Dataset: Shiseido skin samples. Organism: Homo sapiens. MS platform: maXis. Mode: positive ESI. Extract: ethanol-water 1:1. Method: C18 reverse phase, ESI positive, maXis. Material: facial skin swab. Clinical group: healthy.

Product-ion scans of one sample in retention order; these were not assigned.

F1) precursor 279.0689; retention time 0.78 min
251.0787=1000 207.0520=205 252.0841=133 233.0659=133 163.0252=131 147.1131=103 181.0364=100 189.0461=95 231.0499=93 140.0195=83 227.8781=82 145.0282=80 234.9487=78 225.0742=78 270.1474=77 276.9008=61 205.0481=60 274.0907=53 191.0862=52 200.9904=48 269.2508=47 243.0015=44 116.0620=38

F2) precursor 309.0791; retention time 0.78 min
263.0780=1000 264.0811=314 309.0832=176 263.1122=110 237.0621=101 112.0526=93 281.0921=92 234.0724=66 182.0754=64 173.0485=57 143.0022=56 205.0431=56 287.1310=54 215.0571=53 219.0516=52 193.0354=51 255.2097=50 174.9912=49 264.1828=49 287.9444=49 260.9125=44 136.0783=43 200.1274=43 264.9285=41 220.0562=40 307.1195=39

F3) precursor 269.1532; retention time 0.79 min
269.1556=1000 101.0614=699 234.9488=479 145.0852=432 146.0902=285 216.9469=243 233.1437=225 151.1015=215 169.9558=209 262.8724=160 89.0569=147 257.9686=141 252.9695=134 225.1363=118 252.1980=86 163.0939=79 209.7717=79 209.9120=52 253.0222=34

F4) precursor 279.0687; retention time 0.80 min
251.0773=1000 233.0662=476 209.0652=305 237.0705=283 207.0536=260 189.0404=229 252.0777=186 163.0287=169 219.0547=153 221.0701=145 175.0245=107 253.0814=103 269.0963=103 145.0163=90 260.0909=87 151.0245=82 277.0784=79 187.0288=76 136.0718=75 173.0473=73 234.0652=68 225.0560=67 210.0725=66 231.0524=66 254.9634=66 199.0502=65 234.9423=61 191.0585=45 226.1365=31 254.1116=24

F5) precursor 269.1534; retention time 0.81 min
234.9499=1000 249.9310=980 245.0596=880 101.0578=800 216.9455=790 263.0791=760 157.0801=730 163.0928=700 225.1293=670 232.9221=660 107.0676=650 245.2490=570 251.2392=540 145.0824=470 146.0848=420 251.2598=340 151.0921=150 246.3046=130

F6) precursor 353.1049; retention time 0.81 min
307.1044=1000 219.0537=446 237.0600=292 263.0792=242 309.1100=103 207.0516=91 353.1098=91 308.1067=87 273.0663=77 249.1006=67 209.0706=66 238.0741=62 158.1183=58 212.9982=58 308.1386=58 298.9088=56 195.1227=52 274.9983=50 193.0378=50 255.0423=46 316.8789=44 175.0208=43 239.0742=42 274.9803=41 191.0548=39 173.0928=37 251.0809=32 292.1219=28 239.7718=21

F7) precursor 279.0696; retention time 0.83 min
251.0819=1000 279.0718=840 233.0688=712 207.0524=240 189.0390=218 237.0636=212 252.0848=212 145.0145=108 151.0235=108 169.0413=108 234.0707=100 163.0253=92 231.0567=86 209.0679=83 191.0624=78 240.9880=76 219.0577=74 137.0789=73 187.1090=64 260.9803=61 262.1014=57 238.0620=53 133.0820=42 251.1808=31 231.1752=30

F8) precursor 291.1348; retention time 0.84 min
157.0830=1000 289.1481=157 157.0462=47 265.0506=45 273.1858=43 158.0853=42 273.1592=35 287.0308=33

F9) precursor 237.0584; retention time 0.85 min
209.0684=1000 191.0599=623 219.0501=584 198.0931=342 219.9823=295 199.9316=281 169.0457=249 133.0815=244 167.0220=231 214.9432=195 115.0266=192 114.9885=185 232.9326=182 172.9837=180 133.0177=177 115.0033=160 172.9684=145 220.0622=138 176.9844=130 177.1074=118 89.0547=89 227.0275=89 183.0522=81 120.0778=76 171.8431=62 219.2211=32

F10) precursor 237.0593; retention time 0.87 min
237.0629=1000 219.0524=675 191.0604=374 209.0672=264 133.0198=104 171.0320=70 189.0439=66 209.0325=62 210.0745=60 217.9622=60 220.0515=56 207.0537=24 208.9254=18

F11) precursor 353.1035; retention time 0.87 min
307.1058=1000 219.0537=474 237.0608=416 263.0813=361 308.1045=218 191.0576=216 175.0250=202 307.1394=146 281.0882=136 189.0464=92 337.2066=71 282.0905=67 209.0637=63 195.1320=61 238.0649=60 173.0479=57 329.1004=56 331.9093=56 335.1060=56 207.0529=56 219.0027=56 158.1192=54 187.0283=52 199.0169=50 333.0223=49 255.0615=49 157.0833=48 145.0132=47 237.1170=47 133.0115=45 328.1317=45 249.0877=43 112.9917=42 215.0103=41 257.0092=41 260.0876=39

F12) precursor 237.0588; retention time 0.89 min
237.0622=1000 219.0543=429 191.0600=361 209.0704=323 207.0518=279 189.0419=272 233.0729=166 174.0509=141 146.9870=111 169.0340=108 177.1120=107 221.0619=95 229.8566=82 191.9435=80 225.0583=78 191.2464=71 171.0316=60 192.0533=60 116.9823=52 189.8855=36

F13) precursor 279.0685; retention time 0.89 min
251.0783=1000 233.0688=401 237.0644=393 207.0488=231 252.0797=198 181.0374=183 225.0627=150 116.0684=145 189.0446=128 260.0905=116 232.0550=104 156.0770=92 145.0219=89 235.0656=85 159.0765=84 251.1086=84 171.0292=81 163.0246=76 231.0576=73 141.0713=72 211.1418=71 238.0307=67 263.0794=66 206.7656=59 136.0781=54 86.0979=53 179.0196=48 234.0816=45 238.0626=43 190.0463=22

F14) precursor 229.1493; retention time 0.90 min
158.1189=1000 132.0377=899 205.9649=752 159.1185=612 213.0183=589 116.0752=496

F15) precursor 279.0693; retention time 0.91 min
251.0802=1000 279.0721=673 207.0515=194 233.0698=192 252.0865=161 136.0766=118 145.0186=85 234.0662=72 243.9025=70 251.1453=69 87.0471=66 181.0639=59 131.0874=59 190.0474=55 187.0315=54 209.0727=50 225.0666=50 219.0468=47 238.0650=46 237.0650=43 221.0609=41 173.0530=41 223.2756=39 221.0797=28 263.9453=25 133.0165=25 189.0388=24 215.0481=22

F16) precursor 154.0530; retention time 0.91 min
154.0538=1000 106.9911=546 110.0272=412 100.9806=331 132.0424=316 115.9976=219 87.0308=216 115.9574=202 114.0645=196 97.0071=188

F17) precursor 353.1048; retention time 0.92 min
237.0630=1000 307.1055=959 219.0517=459 263.0818=232 308.1195=216 209.0663=202 173.0475=103 197.0037=89 273.0592=80 220.0434=71 272.9603=67 171.0303=64 333.0113=60 172.0493=59 238.0636=55 158.1143=55 207.0563=53 233.0665=49 264.0834=49 119.0832=46 245.0656=46 336.1956=46 296.1085=42 151.0258=41 152.0707=41 353.1035=40 191.0602=37 219.0137=37 303.1828=32 274.9729=28 309.1438=28 251.0788=26 308.9070=24 351.2492=21 337.2669=21

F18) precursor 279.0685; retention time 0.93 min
251.0778=1000 279.0722=753 252.0832=302 237.0623=289 233.0656=246 189.0395=229 207.0574=223 208.0531=190 166.9217=106 181.0344=105 179.1448=100 225.0639=91 133.0169=86 100.9884=86 182.0787=86 136.0737=75 176.9465=75 116.0700=73 177.1101=71 163.0225=69 234.0677=66 191.0582=63 119.0012=56 251.1477=55 200.9244=53 231.0525=53 231.8632=52 253.0859=51 248.0743=49 160.1545=48 215.1368=48 209.0503=43 232.0828=41 236.0569=39 226.0646=34 205.1057=30

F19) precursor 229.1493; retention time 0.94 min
229.1530=1000 158.1183=247 123.0784=201 96.0839=109 191.0540=89 216.0787=81 159.1240=60

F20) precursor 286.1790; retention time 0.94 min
269.1597=1000 270.1638=135 101.0588=73 95.0873=72 148.0592=58 228.1225=53 133.0850=52 222.1433=50 211.1062=49 241.1631=47 264.9093=44 163.0985=39 223.1376=37 241.1037=36 284.3057=32 223.8670=26

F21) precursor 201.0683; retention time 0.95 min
201.0720=1000 168.0422=202 141.9709=179 197.0448=179 191.9389=178 184.9733=171 181.9871=155 97.9693=124 174.9857=116 137.0929=113 153.9561=92 176.9798=74

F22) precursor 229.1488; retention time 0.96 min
211.1443=1000 139.1857=829 210.0693=700 186.9442=693 117.0903=628 207.0334=628 210.9391=571 83.0472=536 185.9656=450 158.1138=421

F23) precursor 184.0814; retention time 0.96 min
159.9693=1000 154.0542=454 141.9566=411 126.0408=347 139.0445=317 184.0851=262 117.0361=248 144.0242=241 166.9861=234 109.1029=177 143.9964=177 131.9259=173 116.9782=144 160.9685=135 162.0023=135 177.9756=118 118.9403=111 135.8513=80

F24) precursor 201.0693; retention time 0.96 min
201.0715=1000 172.9707=223 184.9671=190 174.9807=118 165.9918=31

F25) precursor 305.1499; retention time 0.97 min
175.0705=1000 303.1443=532 205.8717=315 211.0633=239 258.1501=220 191.0606=212 283.9608=209 219.1303=196 209.0666=190 287.0352=185 288.9262=179 187.1051=177 241.1565=177 288.1527=174 213.1310=147 220.0526=144 182.1397=139 244.1798=139 286.1728=136 90.8825=49 264.1095=49

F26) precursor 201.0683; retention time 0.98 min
158.9697=1000 140.9878=813 176.9680=720

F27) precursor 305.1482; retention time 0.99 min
175.0684=1000 157.0873=831 288.1604=572 286.9615=527 147.0792=522 287.2819=473 207.0479=458 173.1338=408 132.1004=403 277.0789=403 225.8862=368 223.0655=353 115.0034=308 221.0576=308 299.9334=269 191.0556=264 277.1442=259 181.0862=204

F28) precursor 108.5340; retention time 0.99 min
98.5132=1000 105.0366=395 98.4947=305 98.6443=98 98.6826=49

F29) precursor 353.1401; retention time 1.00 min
307.1065=1000 237.0620=631 308.1085=228 219.0550=227 263.0804=144 209.0688=122 238.0652=94 281.0856=78 207.0544=56 151.0271=56 173.0474=53 249.0609=39 115.0044=38 193.0330=37 333.0138=34 112.9919=34 274.9879=33 220.0576=31 210.0697=31 353.1435=30 159.1167=29 308.1649=28 158.1162=25 337.0258=24 245.0731=23 309.0742=23 273.0645=23 335.9494=22 335.0217=22 175.0271=21 191.0482=21 307.3079=20

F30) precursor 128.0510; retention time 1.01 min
125.5508=1000 105.0354=500 114.0433=231 102.6673=77 106.8056=42

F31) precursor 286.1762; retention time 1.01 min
269.1564=1000 270.1602=181 207.1207=110 249.9866=104 251.1586=88 211.1018=76 146.0895=74 123.0760=73 93.0711=70 191.8136=67 194.9656=67 151.0953=65 101.0576=64 107.0706=64 259.0677=61 89.1102=60 193.0550=58 131.0451=58 223.1385=52 124.9927=50 281.0941=49 259.0492=48 266.2487=45 157.0839=43 269.0502=43 241.0444=42 260.0430=40 220.2140=40 241.1004=37 225.1363=36 177.1091=34 242.1837=32 265.1333=32 217.1016=31 229.1213=22

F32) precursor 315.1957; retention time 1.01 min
298.1732=1000 299.1760=539 231.9085=188 149.0622=171 185.1608=151 249.1019=151 297.9255=129 271.9660=107 254.0666=104 193.0664=99 279.1174=91 235.1400=80 252.1696=80 257.9056=74 301.0032=61 303.8575=58 132.0628=49 306.9767=20

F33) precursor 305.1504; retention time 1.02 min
191.0537=1000 289.1183=545 211.0612=505 229.0628=415 157.0788=410 245.8998=400 280.9469=395 200.1195=380 263.0820=380 193.0567=360 111.0405=355 218.9909=335 236.0287=335 282.9183=315 286.1662=260 303.1690=255 167.1257=235 293.8293=100

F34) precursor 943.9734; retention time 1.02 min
725.4199=1000 667.6469=993 537.7791=923 779.3583=851 752.3816=719 676.1630=563 895.6581=539 678.3458=485 644.7551=391 883.9696=250 835.8152=234

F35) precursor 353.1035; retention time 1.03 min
307.1045=1000 237.0635=345 219.0517=314 307.1421=222 263.0829=115 308.1104=100 307.1757=70 255.0476=56 308.1405=54 209.0687=48 220.0583=40 279.9729=33 263.1163=31 163.0282=30 239.0636=30 184.0377=29 274.9098=29 253.9124=28 157.0787=27 188.0340=26 207.0549=25 321.0824=22 239.9617=21 158.1211=21 189.0386=20 233.0611=20

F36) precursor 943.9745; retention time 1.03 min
943.9872=1000 726.8307=117 940.9783=106 800.2514=90 742.1395=79 786.6025=59 510.8498=52 566.0295=52 814.6155=50 766.3536=15

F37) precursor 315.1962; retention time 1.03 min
298.1727=1000 281.1516=797 315.1987=759 235.1460=342 113.0718=290 298.0211=273 299.1750=270 252.1638=177 308.0851=177 172.9584=158 280.8792=158 313.2176=149 297.1885=141 300.1751=130 215.1367=127 255.1712=123 201.1226=94 294.1223=87 264.9060=72 294.9108=67 238.2763=36 254.9667=22

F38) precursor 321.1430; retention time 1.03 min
314.9019=1000 194.9043=919 251.0823=771 267.1925=711 277.0988=689 307.7608=689 196.9096=630 287.9233=622 267.0819=593 284.8628=571 191.0542=526 277.0599=504 259.0826=430 284.1576=407 263.3204=348

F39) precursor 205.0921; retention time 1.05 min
188.0695=1000 205.0943=215 146.0614=131 189.0714=53 144.0786=34 170.0593=31 159.0934=27 145.0795=25 147.0614=20

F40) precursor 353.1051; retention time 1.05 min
307.1057=1000 263.0764=346 219.0532=294 237.0606=207 308.1110=148 191.0581=109 238.0666=92 353.1017=91 264.0877=63 281.0825=53 209.0676=51 201.0500=47 175.0285=41 255.0426=41 193.0372=40 118.9982=39 171.0315=36 163.0273=33 215.0121=33 275.9779=33 351.2942=32 309.0976=31 335.9415=31 256.9361=29 156.9702=24 274.0500=24 222.8429=23 207.0466=20
